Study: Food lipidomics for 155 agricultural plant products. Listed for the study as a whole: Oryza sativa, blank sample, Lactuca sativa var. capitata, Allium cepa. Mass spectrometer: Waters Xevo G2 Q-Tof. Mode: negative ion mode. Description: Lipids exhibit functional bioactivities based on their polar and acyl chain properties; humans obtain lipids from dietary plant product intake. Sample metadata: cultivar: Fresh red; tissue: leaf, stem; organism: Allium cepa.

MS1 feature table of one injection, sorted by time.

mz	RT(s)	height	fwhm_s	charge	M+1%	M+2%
299.0008	116	2.1e2	2	-	-	-
540.3315	116	4.9e2	3	-	-	-
101.9378	116	2.4e2	4	-	-	-
109.0404	117	7.1e2	4	-	-	-
137.0094	117	2.5e2	1	-	-	-
255.8246	117	6.0e2	4	-	-	-
671.4558	117	6.2e2	2	-	-	-
174.9552	117	3.4e2	2	-	-	-
144.9238	117	2.0e2	2	-	-	-
195.8091	118	3.9e2	2	-	-	-
324.7135	118	2.9e2	7	-	-	-
142.8821	118	2.2e2	3	-	-	-
187.8657	118	2.4e2	1	-	-	-
257.8169	119	4.8e2	2	-	-	-
652.4221	119	3.4e2	2	-	-	-
297.8746	119	2.5e2	3	-	-	-
160.8472	119	3.6e2	1	-	-	-
322.7184	119	3.3e2	2	-	-	-
320.7144	119	2.9e2	4	-	-	-
668.4195	119	2.0e2	2	-	-	-
106.0428	119	2.0e2	1	-	-	-
299.8665	120	2.6e2	2	-	-	-
695.4586	120	3.8e2	1	-	-	-
160.8414	120	3.6e2	2	-	-	-
223.8412	120	2.1e2	3	-	-	-
142.8873	120	2.0e2	2	-	-	-
263.8876	120	3.6e2	3	-	-	-
123.0586	120	3.0e2	1	-	-	-
714.4241	120	2.9e2	1	-	-	-
695.4707	121	3.5e2	1	-	-	-
125.8704	121	2.2e2	2	-	-	-
109.0389	121	5.4e2	3	-	-	-
199.8067	121	6.2e2	2	-	-	-
257.8172	122	5.2e2	2	-	-	-
725.4013	122	2.9e2	3	-	-	-
144.8799	122	2.0e2	4	-	-	-
731.4111	122	1.9e2	2	-	-	-
485.2752	122	4.5e2	2	-	-	-
324.7095	122	3.7e2	1	-	-	-
714.4159	122	4.6e2	2	-	-	-
399.9339	122	2.4e2	3	-	-	-
297.8680	123	6.2e2	2	-	-	-
771.4112	123	5.6e2	3	-	-	-
210.9497	123	3.2e2	2	-	-	-
144.9241	123	2.2e2	2	-	-	-
713.4089	123	5.7e2	2	-	-	-
798.4367	123	2.5e2	2	-	-	-
255.8243	124	7.4e2	6	-	-	-
671.4680	124	4.7e2	4	-	-	-
916.4899	124	3.0e2	3	-	-	-
655.2095	124	4.3e2	4	1	62	73
223.8400	124	3.2e2	2	-	-	-
695.4590	124	3.5e2	6	-	-	-
799.4362	124	2.2e2	2	-	-	-
783.4374	125	2.0e2	3	-	-	-
164.8392	125	3.6e2	2	-	-	-
160.8399	126	3.0e2	3	-	-	-
253.0080	126	2.6e2	2	-	-	-
162.9818	126	2.3e2	2	-	-	-
123.0568	126	2.2e2	2	-	-	-
869.4734	126	6.7e2	2	-	-	-
485.2823	126	2.7e2	3	-	-	-
137.0099	126	2.2e2	6	-	-	-
195.8123	126	6.2e2	2	-	-	-
227.7987	126	5.0e2	2	-	-	-
144.9262	126	2.7e2	2	-	-	-
671.4591	127	3.2e2	5	-	-	-
769.4482	127	6.0e2	2	-	-	-
656.3884	127	2.1e2	5	-	-	-
106.0414	127	2.6e2	3	-	-	-
257.8257	127	8.2e2	1	-	-	-
805.5194	127	3.9e2	4	-	-	-
841.4704	127	2.7e2	3	-	-	-
865.4781	128	2.3e2	3	-	-	-
806.5107	128	3.2e2	2	-	-	-
123.0582	128	2.3e2	4	-	-	-
807.4429	128	2.0e2	4	-	-	-
803.4978	128	2.0e2	2	-	-	-
600.3403	128	6.6e2	5	-	-	-
869.4618	129	4.1e2	2	-	-	-
697.4800	129	2.7e2	5	-	-	-
130.0410	129	2.2e2	3	-	-	-
670.4509	129	2.0e2	5	-	-	-
199.8065	130	4.6e2	5	-	-	-
724.3554	130	4.5e2	5	-	-	-
144.8820	131	2.7e2	3	-	-	-
197.8083	131	7.6e2	24	-	-	-
695.4600	131	3.7e2	3	-	-	-
739.4278	131	3.5e2	2	-	-	-
602.3347	131	2.8e2	3	-	-	-
142.8820	132	3.5e2	3	-	-	-
162.8385	132	2.2e2	4	-	-	-
662.3322	133	4.2e2	6	-	-	-
322.7101	133	2.5e2	4	-	-	-
401.0895	133	3.7e2	5	-	-	-
137.0141	133	2.9e2	1	-	-	-
259.8178	133	2.3e2	7	-	-	-
478.1325	133	2.6e2	1	-	-	-
255.8261	133	5.7e2	2	-	-	-
867.4752	133	2.3e2	2	-	-	-
